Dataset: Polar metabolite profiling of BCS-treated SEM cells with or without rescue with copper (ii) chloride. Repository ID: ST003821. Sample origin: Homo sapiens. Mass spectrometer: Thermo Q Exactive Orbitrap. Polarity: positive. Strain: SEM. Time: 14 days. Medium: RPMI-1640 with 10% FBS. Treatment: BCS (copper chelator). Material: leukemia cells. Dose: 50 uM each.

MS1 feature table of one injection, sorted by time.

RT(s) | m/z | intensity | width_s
120 | 487.098 | 3.2e5 | 13
120 | 289.179 | 3.2e5 | 18
120 | 199.133 | 3.1e5 | 7
120 | 275.200 | 3.0e5 | 12
120 | 301.179 | 2.6e5 | 9
120 | 119.085 | 2.5e5 | 18
121 | 192.138 | 8.2e5 | 7
121 | 209.154 | 7.6e5 | 15
121 | 333.205 | 7.4e5 | 18
121 | 193.159 | 7.1e5 | 13
121 | 211.169 | 6.7e5 | 21
121 | 286.248 | 6.0e5 | 10
121 | 167.107 | 5.3e5 | 13
121 | 235.154 | 4.8e5 | 7
121 | 349.200 | 4.2e5 | 19
121 | 326.253 | 3.8e5 | 6
121 | 137.096 | 3.6e5 | 19
121 | 258.148 | 3.3e5 | 9
121 | 219.174 | 3.2e5 | 12
121 | 181.122 | 3.2e5 | 15
121 | 287.164 | 2.9e5 | 7
121 | 347.184 | 2.9e5 | 22
121 | 251.164 | 2.7e5 | 16
121 | 305.174 | 2.7e5 | 6
121 | 165.054 | 2.5e5 | 12
121 | 261.185 | 2.1e5 | 7
122 | 123.080 | 6.7e5 | 18
122 | 276.159 | 6.3e5 | 10
122 | 221.138 | 4.8e5 | 6
122 | 219.101 | 4.4e5 | 24
122 | 153.091 | 4.4e5 | 10
122 | 302.211 | 4.2e5 | 6
122 | 171.102 | 3.7e5 | 13
122 | 195.138 | 3.5e5 | 22
122 | 287.200 | 3.5e5 | 13
122 | 185.117 | 3.1e5 | 12
122 | 254.211 | 3.0e5 | 6
122 | 329.137 | 2.9e5 | 7
122 | 139.112 | 2.9e5 | 25
122 | 482.324 | 2.8e5 | 10
